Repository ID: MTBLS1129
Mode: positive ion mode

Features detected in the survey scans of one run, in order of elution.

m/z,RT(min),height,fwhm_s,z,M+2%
244.149,6.64,2.2e3,3,-,-
293.662,6.64,7.7e3,3,2,-
570.354,6.64,5.1e3,3,1,-
253.633,6.64,2.4e3,2,-,-
253.629,6.65,2.3e3,3,-,-
468.308,6.65,1.3e4,3,1,-
736.481,6.67,6.8e3,4,1,-
370.357,6.67,4.4e3,6,-,-
297.239,6.67,2.5e3,6,-,-
341.263,6.67,2.4e3,4,-,-
782.570,6.67,4.6e3,3,-,-
297.244,6.67,2.4e3,4,-,-
273.914,6.67,2.2e3,4,-,-
810.583,6.68,2.4e3,2,-,-
125.086,6.68,4.9e3,23,-,-
766.536,6.68,3.0e3,4,1,-
126.989,6.69,3.5e3,27,-,-
282.907,6.69,2.9e3,4,-,-
236.999,6.69,2.6e3,2,-,-
692.456,6.69,6.4e3,4,1,-
239.966,6.70,5.6e3,9,-,-
394.349,6.70,4.6e3,3,1,-
722.503,6.70,3.8e3,4,-,-
788.608,6.70,2.1e3,3,-,-
389.220,6.70,4.3e3,3,1,-
345.195,6.70,3.2e3,3,-,-
366.321,6.70,2.9e3,2,1,-
172.111,6.70,2.8e3,3,-,-
160.989,6.70,2.4e3,3,-,-
151.096,6.71,8.9e3,3,-,-
343.225,6.71,7.7e3,3,1,-
360.362,6.71,4.4e3,3,1,-
267.250,6.71,2.1e3,3,-,-
372.277,6.72,8.4e3,4,1,-
272.933,6.72,4.3e3,2,-,-
311.277,6.72,2.4e3,3,-,-
124.958,6.72,2.4e3,14,-,-
399.263,6.72,2.2e3,18,-,-
228.233,6.73,7.6e3,3,-,-
678.475,6.73,4.9e3,5,1,13
256.954,6.73,2.3e3,8,-,-
648.431,6.73,5.5e3,4,1,13
239.969,6.73,4.9e3,3,-,-
678.483,6.73,4.5e3,3,1,14
542.442,6.73,3.3e3,3,1,-
452.313,6.74,1.6e4,4,1,-
282.903,6.74,3.0e3,16,-,-
101.951,6.74,2.3e3,8,-,-
261.130,6.74,3.3e3,7,-,-
634.450,6.75,6.8e3,5,1,-
82.019,6.75,3.0e3,3,-,-
217.107,6.75,4.8e3,2,-,-
426.359,6.75,2.2e3,4,-,-
272.933,6.76,4.8e3,17,-,-
604.405,6.76,5.1e3,4,1,-
370.352,6.76,3.2e3,16,-,-
590.426,6.77,6.9e3,5,1,8
365.139,6.78,2.1e3,5,-,-
546.399,6.78,6.5e3,5,1,18
282.907,6.78,3.0e3,2,-,-
490.331,6.79,6.4e3,3,-,-
677.343,6.79,4.7e3,3,1,-
394.268,6.80,4.5e3,3,1,-
677.335,6.80,4.5e3,3,-,-
536.371,6.80,3.2e3,4,-,-
256.954,6.80,2.2e3,4,-,-
502.376,6.80,4.6e3,5,1,-
560.379,6.80,4.5e3,5,1,-
394.273,6.80,4.0e3,3,-,-
507.329,6.80,3.2e3,5,-,-
124.962,6.80,2.2e3,2,-,-
502.370,6.81,4.6e3,4,1,-
229.139,6.81,3.9e3,8,-,-
173.132,6.81,2.2e3,4,-,-
217.104,6.81,4.8e3,6,-,-
231.910,6.82,2.6e3,2,-,-
412.776,6.82,2.2e3,18,-,-
463.302,6.83,3.6e3,5,-,-
458.344,6.83,2.8e3,5,-,-
375.250,6.84,6.0e3,5,1,-
419.275,6.84,4.9e3,5,1,-
516.356,6.84,3.7e3,4,1,-
360.361,6.85,1.6e4,3,1,-
445.329,6.85,2.5e3,3,-,-
245.631,6.85,2.5e3,3,-,-
124.958,6.85,2.5e3,5,-,-
574.387,6.85,2.6e3,3,-,-
474.296,6.85,2.4e3,3,-,-
273.917,6.86,2.4e3,3,-,-
324.289,6.86,4.2e3,3,1,-
346.269,6.87,4.9e3,4,1,-
722.517,6.87,3.5e3,3,1,35
231.907,6.87,2.5e3,2,-,-
243.922,6.87,2.1e3,43,-,-
125.086,6.88,6.0e3,9,-,-
665.463,6.88,4.9e3,4,-,-
504.305,6.88,4.5e3,3,-,-
229.142,6.88,4.3e3,7,-,-
260.641,6.88,4.1e3,3,-,-
330.250,6.88,3.6e3,3,-,-
413.262,6.88,3.6e3,4,-,-
369.122,6.88,2.8e3,2,1,-
330.243,6.89,3.9e3,4,-,-
472.331,6.89,2.7e3,3,-,-
520.272,6.89,2.3e3,3,-,-
440.371,6.89,4.7e3,3,1,-
577.520,6.89,2.7e3,28,-,-
546.354,6.90,5.9e3,2,1,-
608.324,6.90,2.1e3,3,1,-
104.107,6.91,8.2e3,4,-,-
365.133,6.91,2.1e3,4,-,-
281.662,6.91,6.3e3,4,2,-
166.103,6.91,2.4e3,15,-,-
413.272,6.92,4.1e3,3,-,-
197.916,6.92,2.3e3,47,-,-
282.907,6.93,2.6e3,5,-,-
273.917,6.93,2.2e3,3,-,-
312.363,6.94,1.2e4,3,1,-
239.966,6.94,4.6e3,3,1,26
383.278,6.94,2.6e3,6,-,-
239.969,6.95,4.5e3,3,1,26
413.265,6.95,4.3e3,4,-,-
124.962,6.95,2.6e3,6,-,-
311.294,6.96,4.5e3,3,-,-
282.903,6.96,2.7e3,5,-,-
273.914,6.96,2.6e3,26,-,-
309.204,6.97,1.1e4,3,1,-
266.935,6.97,2.7e3,46,-,-
688.519,6.97,2.6e3,3,1,-
217.104,6.98,5.7e3,6,-,-
478.327,6.98,4.6e3,21,1,-
437.195,6.98,3.3e3,33,-,-
125.083,6.99,5.9e3,4,-,-
297.240,6.99,2.9e3,5,-,-
480.405,6.99,3.2e3,4,1,-
644.494,7.00,3.3e3,3,1,-
188.920,7.01,1.2e4,2,-,-
321.213,7.01,1.2e4,2,-,-
338.347,7.01,8.2e3,1,-,-
332.330,7.01,7.5e3,2,-,-
101.949,7.01,7.3e3,2,-,-
280.098,7.01,6.1e3,2,-,-
151.035,7.01,5.3e3,29,-,-
100.113,7.01,4.5e3,1,-,-
77.039,7.01,3.4e3,2,-,-
319.193,7.01,2.6e3,2,-,-
216.951,7.01,2.4e3,5,-,-
441.186,7.02,8.7e3,3,1,-
403.233,7.02,3.1e3,3,-,-
329.159,7.02,2.8e3,3,-,-
399.216,7.02,7.2e3,3,-,-
421.270,7.02,6.5e3,29,1,-
448.288,7.02,5.0e3,4,-,-
832.582,7.02,2.5e3,10,-,-
91.008,7.02,2.1e3,36,-,-
538.243,7.03,7.8e3,3,1,48
566.275,7.03,6.9e3,4,1,-
583.266,7.03,3.4e3,3,1,-
302.613,7.03,3.3e3,3,-,-
588.260,7.03,3.2e3,2,-,-
804.546,7.03,3.1e3,7,1,-
362.244,7.03,2.6e3,3,-,-
124.958,7.03,2.5e3,6,-,-
290.141,7.03,2.5e3,4,-,-
269.643,7.03,1.1e4,3,-,-
501.297,7.03,8.2e3,3,2,-
518.254,7.03,6.5e3,4,1,-
310.310,7.03,6.5e3,4,-,-
461.264,7.03,6.4e3,4,1,-
482.721,7.03,5.9e3,2,-,-
273.163,7.03,5.0e3,2,-,-
500.245,7.03,3.6e3,4,-,-
82.014,7.03,2.4e3,3,-,-
273.670,7.04,2.6e3,3,-,-
522.317,7.05,1.2e4,3,2,-
541.292,7.05,2.3e3,2,-,-
562.326,7.05,1.2e4,3,1,11
487.279,7.05,1.0e4,2,-,-
631.328,7.05,6.2e3,3,1,-
546.590,7.05,5.5e3,2,-,-
646.278,7.05,2.9e3,3,-,-
291.681,7.05,2.5e3,3,-,-
370.358,7.05,2.5e3,5,-,-
614.341,7.05,2.3e3,3,-,-
290.669,7.06,1.3e4,3,2,-
524.785,7.06,1.1e4,2,-,-
506.359,7.06,8.8e3,3,1,-
323.638,7.06,7.1e3,3,2,-
184.072,7.06,4.9e3,2,-,-
543.846,7.06,4.1e3,3,2,-
592.345,7.06,3.5e3,3,1,-
332.628,7.06,3.4e3,3,-,-
315.649,7.06,3.3e3,3,2,-
311.165,7.06,2.2e3,3,-,-
177.955,7.06,2.2e3,7,-,-
290.665,7.06,1.2e4,3,2,-
626.302,7.06,3.2e3,2,-,-
294.186,7.06,3.0e3,3,2,-
303.193,7.06,3.0e3,3,-,-
167.547,7.06,2.5e3,8,-,-
735.415,7.07,1.3e4,3,1,11
512.416,7.07,5.6e3,3,1,-
517.374,7.07,2.2e3,3,-,-
468.439,7.07,5.5e3,2,1,-
355.283,7.08,4.5e3,4,1,-
124.962,7.08,2.7e3,4,-,-
600.402,7.08,2.3e3,3,-,-
255.942,7.08,3.3e3,3,-,-
473.346,7.09,3.7e3,2,-,-
165.991,7.09,7.7e3,3,-,-
239.966,7.09,3.4e3,3,-,-
549.251,7.09,2.4e3,7,-,-
115.963,7.10,6.3e3,165,-,-
475.280,7.10,6.1e3,7,-,-
184.002,7.10,4.8e3,8,-,-
429.319,7.10,4.5e3,3,1,-
117.959,7.10,2.9e3,164,-,-
407.336,7.10,2.4e3,4,-,-
125.083,7.11,6.7e3,4,-,-
412.778,7.11,3.2e3,19,-,-
339.288,7.11,6.5e3,9,-,-
385.293,7.11,4.2e3,3,1,-
398.761,7.11,3.5e3,48,2,-
400.272,7.11,3.0e3,9,-,-
363.311,7.11,2.5e3,3,-,-
341.266,7.12,7.6e3,3,1,-
570.470,7.12,5.2e3,3,1,-
445.339,7.12,2.4e3,2,-,-
82.014,7.12,2.3e3,7,-,-
713.444,7.12,2.3e3,42,-,-
297.240,7.13,5.0e3,4,1,-
255.942,7.13,3.9e3,2,-,-
724.530,7.13,4.1e3,3,-,-
239.962,7.13,3.0e3,2,-,-
229.142,7.14,4.4e3,6,-,-
530.321,7.14,2.8e3,3,-,-
504.342,7.14,2.7e3,2,1,-
516.384,7.14,2.2e3,10,-,-
124.959,7.15,2.7e3,26,-,-
294.670,7.15,5.3e3,3,2,-
726.551,7.15,3.5e3,3,-,-
572.368,7.16,5.9e3,3,1,-
229.139,7.16,4.0e3,12,-,-
239.969,7.16,2.8e3,5,-,-
217.104,7.17,6.3e3,3,-,-
790.554,7.17,2.8e3,21,-,-
238.943,7.17,2.7e3,59,-,-
507.266,7.18,2.2e3,3,-,-
225.911,7.18,8.7e3,62,-,-
412.782,7.18,2.8e3,3,-,-
507.275,7.18,2.2e3,3,-,-
236.073,7.18,2.1e3,3,-,-
126.994,7.18,2.1e3,5,-,-
706.523,7.19,4.1e3,4,1,-
445.329,7.19,2.7e3,2,-,-
504.344,7.19,2.7e3,2,-,-
400.268,7.20,3.0e3,2,-,-
746.573,7.20,2.4e3,7,-,-
325.199,7.21,5.4e3,3,1,-
347.194,7.21,3.2e3,3,-,-
267.210,7.21,2.6e3,3,-,-
471.135,7.21,2.4e3,3,-,-
359.150,7.21,8.5e3,3,1,-
285.221,7.21,7.6e3,3,1,-
409.164,7.21,3.6e3,3,-,-
300.288,7.22,3.6e3,3,-,-
527.318,7.22,2.6e3,10,-,-
546.485,7.22,3.6e3,5,-,-
735.417,7.22,3.2e3,4,-,-
606.554,7.22,2.7e3,55,-,-
280.098,7.22,2.4e3,7,-,-
575.501,7.22,2.1e3,18,-,-
252.643,7.23,1.2e4,3,2,-
466.549,7.23,1.0e4,2,-,-
504.278,7.23,8.2e3,3,-,-
461.234,7.23,4.8e3,3,-,-
294.313,7.23,4.4e3,3,-,-
522.246,7.23,3.0e3,3,-,-
109.075,7.23,2.3e3,33,-,-
388.393,7.24,7.9e3,3,1,-
229.139,7.24,3.9e3,3,-,-
383.277,7.24,2.7e3,10,-,-
255.945,7.24,2.4e3,2,-,-
282.638,7.24,2.1e3,7,-,-
790.560,7.24,3.0e3,4,-,-
526.314,7.25,1.1e4,8,-,-
733.402,7.25,3.0e3,3,1,-
508.374,7.25,8.8e3,3,1,-
523.314,7.25,5.0e3,2,1,-
133.064,7.25,3.9e3,77,-,-
398.766,7.25,3.1e3,3,-,-
412.781,7.25,2.9e3,3,-,-
548.294,7.25,2.8e3,11,-,-
401.264,7.25,2.5e3,4,-,-
379.284,7.25,2.5e3,1,-,-
371.265,7.26,1.4e4,49,-,-
510.391,7.26,1.3e4,3,1,-
523.320,7.26,4.6e3,3,1,-
280.095,7.26,2.2e3,3,-,-
456.404,7.26,1.4e4,3,1,-
374.299,7.26,2.3e3,6,-,-
445.122,7.27,4.0e3,3,1,33
501.085,7.27,3.2e3,3,1,44
374.306,7.27,2.2e3,4,-,-
399.769,7.27,7.0e3,58,-,-
282.281,7.27,3.1e3,3,-,-
372.272,7.27,2.9e3,37,-,-
790.550,7.27,2.5e3,2,-,-
575.506,7.27,2.1e3,6,-,-
482.418,7.28,1.0e4,3,1,-
450.291,7.28,4.4e3,6,-,-
255.945,7.28,2.5e3,3,-,-
239.966,7.29,2.2e3,3,-,-
669.415,7.29,4.2e3,54,-,-
606.551,7.30,2.6e3,7,1,-
629.543,7.30,2.2e3,6,-,-
167.549,7.30,2.1e3,17,-,-
400.273,7.30,3.2e3,8,-,-
751.410,7.31,6.1e3,3,-,-
371.766,7.31,6.0e3,61,-,-
412.776,7.31,3.1e3,26,-,-
832.590,7.31,3.0e3,3,-,-
400.768,7.31,2.4e3,8,-,-
305.157,7.31,2.1e3,9,-,-
337.104,7.31,4.0e3,63,-,-
338.340,7.31,2.5e3,19,-,-
492.345,7.32,9.0e3,3,-,-
125.085,7.32,7.8e3,14,-,-
166.107,7.32,3.0e3,21,-,-
628.542,7.32,2.5e3,3,-,-
340.394,7.33,1.1e4,3,-,-
337.272,7.33,3.6e3,5,-,-
377.265,7.33,2.6e3,3,-,-
217.104,7.33,6.5e3,8,-,-
478.327,7.33,5.6e3,32,-,-
167.986,7.33,3.5e3,58,-,-
263.237,7.33,2.9e3,3,-,-
733.549,7.33,2.2e3,8,-,-
111.092,7.33,2.2e3,9,-,-
526.428,7.33,2.1e3,7,-,-
279.233,7.35,9.0e3,3,1,-
650.436,7.35,3.5e3,4,-,-
335.154,7.35,2.3e3,3,-,-
317.178,7.35,2.5e3,2,-,-
407.268,7.35,2.5e3,4,-,-
384.304,7.35,2.2e3,3,-,-
702.535,7.36,2.2e3,4,-,-
335.148,7.36,2.1e3,4,-,-
504.345,7.36,3.3e3,19,-,-
362.237,7.36,3.3e3,32,-,-
311.255,7.36,2.8e3,7,-,-
217.107,7.37,6.4e3,2,-,-
326.305,7.37,4.9e3,4,1,-
229.139,7.37,4.8e3,7,-,-
344.260,7.37,2.8e3,3,-,-
247.167,7.37,2.2e3,13,-,-
145.954,7.38,2.8e3,59,-,-
229.142,7.38,4.5e3,6,-,-
669.423,7.39,4.1e3,4,-,-
443.252,7.39,2.4e3,6,-,-
201.975,7.39,2.7e3,93,-,-
629.549,7.39,2.3e3,9,-,-
273.917,7.39,2.2e3,6,-,-
437.191,7.40,4.2e3,21,1,-
400.269,7.40,2.9e3,3,1,-
731.543,7.40,2.1e3,11,-,-
125.087,7.40,8.2e3,3,-,-
735.417,7.41,1.4e4,3,1,-
217.104,7.41,7.2e3,7,-,-
614.478,7.41,2.7e3,3,1,-
751.395,7.41,2.4e3,2,-,-
399.258,7.41,2.1e3,7,-,-
410.760,7.42,2.5e3,22,-,-
383.204,7.42,3.0e3,9,-,-
163.098,7.42,2.6e3,60,-,-
149.081,7.43,4.5e3,65,-,-
570.459,7.43,3.1e3,3,1,-
305.157,7.43,2.5e3,3,-,-
189.114,7.44,2.5e3,34,-,-
421.271,7.44,2.5e3,12,-,-
546.484,7.45,6.5e3,16,-,-
354.285,7.45,3.7e3,50,-,-
526.429,7.45,3.3e3,4,-,-
280.098,7.46,2.6e3,3,-,-
515.357,7.46,2.5e3,31,-,-
373.210,7.46,1.4e4,3,1,-
351.217,7.46,6.7e3,3,1,-
435.180,7.46,4.6e3,3,1,-
746.594,7.46,3.1e3,3,-,-
731.537,7.46,3.1e3,9,-,-
768.574,7.46,3.0e3,8,-,-
311.237,7.47,1.3e4,3,1,-
194.153,7.47,1.2e4,188,-,-
293.224,7.47,3.0e3,3,-,-
482.399,7.47,2.5e3,3,-,-
372.275,7.47,2.4e3,3,-,-
547.488,7.47,2.3e3,16,-,-
305.245,7.48,3.6e3,2,-,-
867.533,7.48,2.6e3,12,-,-
766.567,7.48,2.3e3,10,-,-
